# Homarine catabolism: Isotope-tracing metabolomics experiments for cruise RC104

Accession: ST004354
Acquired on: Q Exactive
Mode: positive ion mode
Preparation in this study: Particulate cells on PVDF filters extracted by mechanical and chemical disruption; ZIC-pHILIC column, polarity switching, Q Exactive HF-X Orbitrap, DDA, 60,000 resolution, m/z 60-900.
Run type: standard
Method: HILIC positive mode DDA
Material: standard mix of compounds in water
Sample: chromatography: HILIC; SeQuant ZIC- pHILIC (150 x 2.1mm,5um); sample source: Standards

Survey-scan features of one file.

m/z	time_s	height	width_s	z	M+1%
198.0093	1447	1.2e4	25	-	-
68.0501	1447	1.2e4	7	-	-
338.9016	1447	9.5e3	19	-	-
98.0797	1447	7.6e3	13	-	-
125.0710	1448	2.7e4	30	-	-
283.9538	1448	1.4e4	103	-	-
328.9041	1448	1.3e4	27	-	-
308.8857	1448	1.1e4	26	-	-
217.0072	1448	1.1e4	15	-	-
248.9837	1448	1.0e4	21	-	-
199.1803	1448	9.3e3	17	-	-
142.0610	1448	8.7e3	24	-	-
376.8779	1448	7.6e3	24	-	-
95.5459	1448	6.9e3	11	-	-
156.9453	1449	1.3e4	98	-	-
88.0231	1449	1.2e4	21	-	-
167.0127	1449	1.2e4	30	-	-
217.1068	1449	1.0e4	65	-	-
241.1545	1449	9.5e3	20	-	-
252.9305	1449	9.2e3	9	-	-
220.9898	1449	9.2e3	16	-	-
151.0967	1449	8.1e3	30	-	-
111.5410	1449	7.2e3	10	-	-
140.1262	1451	8.7e3	16	-	-
238.9880	1451	7.7e3	14	-	-
170.9253	1452	1.6e4	57	-	-
156.9825	1452	1.3e4	33	-	-
169.1222	1452	1.1e4	17	-	-
142.0476	1452	8.8e3	11	-	-
187.9780	1452	8.2e3	16	-	-
284.8670	1452	8.2e3	17	-	-
201.0389	1453	7.2e3	10	-	-
199.9627	1455	1.2e4	69	-	-
88.0234	1456	1.4e4	14	-	-
81.5211	1456	9.9e3	13	-	-
344.9552	1456	7.1e3	16	-	-
117.0055	1456	6.8e3	8	-	-
238.9418	1457	1.8e4	73	-	-
168.1230	1457	1.1e4	10	-	-
236.8934	1457	1.0e4	15	-	-
214.9360	1457	9.7e3	30	-	-
241.0099	1457	6.4e3	9	-	-
133.0608	1458	1.1e4	12	-	-
299.9431	1458	1.0e4	20	-	-
83.0861	1458	9.5e3	27	-	-
102.0746	1458	9.1e3	17	-	-
98.9906	1460	1.4e4	10	-	-
104.0903	1460	1.2e4	8	-	-
129.1023	1460	1.0e4	12	-	-
110.0603	1460	8.9e3	16	-	-
311.9660	1460	7.7e3	9	-	-
137.9802	1461	1.6e4	37	-	-
79.0184	1461	1.1e4	8	-	-
128.0707	1461	1.1e4	35	-	-
314.0009	1461	1.0e4	17	-	-
111.1171	1461	9.9e3	22	-	-
238.9507	1461	7.1e3	16	-	-
259.0203	1462	1.2e4	6	-	-
276.8858	1462	1.1e4	26	-	-
83.0176	1462	9.1e3	10	-	-
161.0406	1462	8.7e3	10	-	-
153.0770	1464	1.2e4	18	-	-
190.9564	1464	9.4e3	18	-	-
155.0926	1465	9.7e3	21	-	-
98.9905	1466	1.6e4	8	-	-
252.9306	1466	1.0e4	8	-	-
368.8965	1466	9.6e3	16	-	-
248.9837	1466	8.5e3	11	-	-
178.9029	1467	1.5e4	39	-	-
155.1066	1467	1.1e4	48	-	-
226.0530	1469	1.2e4	58	-	-
98.0798	1469	8.5e3	24	-	-
266.9420	1469	8.4e3	14	-	-
156.9826	1470	1.6e4	23	-	-
73.0769	1470	1.6e4	23	-	-
120.0850	1470	1.5e4	24	-	-
136.9462	1470	1.4e4	43	-	-
252.0453	1470	1.3e4	17	-	-
91.0507	1470	1.3e4	19	-	-
145.9343	1470	1.2e4	9	-	-
117.1389	1470	1.0e4	9	-	-
259.9629	1470	8.0e3	10	-	-
167.1066	1471	1.0e4	12	-	-
186.1852	1471	1.0e4	39	-	-
236.8935	1471	1.0e4	11	-	-
298.9210	1471	9.9e3	18	-	-
240.9185	1471	9.6e3	22	-	-
142.1227	1471	8.8e3	27	-	-
279.1589	1473	1.3e4	11	-	-
208.1908	1473	1.1e4	15	-	-
151.1117	1473	8.5e3	13	-	-
125.0706	1474	2.1e4	7	-	-
68.0502	1474	1.2e4	11	-	-
140.1263	1474	1.1e4	13	-	-
106.0502	1474	9.2e3	6	-	-
127.1119	1476	8.2e3	16	-	-
268.8894	1476	8.2e3	12	-	-
159.0260	1476	7.5e3	12	-	-
98.9906	1477	1.8e4	21	-	-
99.9877	1477	1.4e4	115	-	-
132.0768	1477	1.3e4	13	-	-
293.9087	1477	1.1e4	23	-	-
101.0794	1477	1.0e4	10	-	-
286.9283	1477	9.2e3	17	-	-
156.0767	1478	1.3e4	23	-	-
144.1131	1478	1.3e4	17	-	-
192.9576	1478	1.0e4	39	-	-
75.0941	1478	9.1e3	21	-	-
213.2828	1479	2.6e4	9	-	-
214.9005	1479	2.6e4	10	-	-
228.1050	1479	1.3e4	46	-	-
184.9199	1479	1.2e4	22	-	-
150.1237	1479	9.7e3	14	-	-
340.8820	1479	9.3e3	10	-	-
376.8778	1480	1.6e4	25	-	-
160.9647	1480	1.4e4	21	-	-
242.9103	1480	1.4e4	49	-	-
142.0611	1480	1.3e4	21	-	-
114.9681	1480	1.2e4	37	-	-
172.1525	1480	1.1e4	20	-	-
327.9175	1480	1.0e4	12	-	-
82.0269	1480	1.0e4	22	-	-
127.0754	1480	8.6e3	17	-	-
140.0168	1481	2.6e4	39	-	-
398.8723	1481	1.7e4	13	-	-
436.8452	1481	1.2e4	19	-	-
224.9412	1481	1.1e4	82	-	-
74.9760	1481	9.8e3	9	-	-
416.8702	1483	2.2e4	20	-	-
380.9002	1483	1.4e4	12	-	-
274.9360	1483	1.3e4	18	-	-
374.8575	1483	1.3e4	10	-	-
526.8831	1483	1.1e4	5	-	-
220.9527	1483	8.3e3	15	-	-
312.9073	1484	1.3e4	15	-	-
358.9181	1484	1.2e4	15	-	-
154.0974	1484	1.2e4	31	-	-
101.0600	1484	1.1e4	18	-	-
213.7981	1484	1.1e4	8	-	-
159.0156	1484	8.2e3	12	-	-
163.0752	1484	6.7e3	10	-	-
228.9340	1486	2.0e4	27	-	-
294.9055	1486	1.7e4	23	-	-
90.1112	1486	1.2e4	10	-	-
168.1229	1486	8.3e3	10	-	-
159.0258	1486	8.2e3	8	-	-
334.8648	1487	9.6e3	10	-	-
62.0494	1488	1.2e4	23	-	-
181.0477	1488	1.1e4	8	-	-
242.9139	1488	9.3e3	12	-	-
141.0909	1490	1.1e4	26	-	-
129.0910	1490	9.6e3	13	-	-
170.0964	1491	1.2e4	12	-	-
322.9241	1492	1.1e4	12	-	-
156.9906	1493	1.9e4	8	-	-
136.0870	1493	1.0e4	11	-	-
368.8966	1495	8.1e3	9	-	-
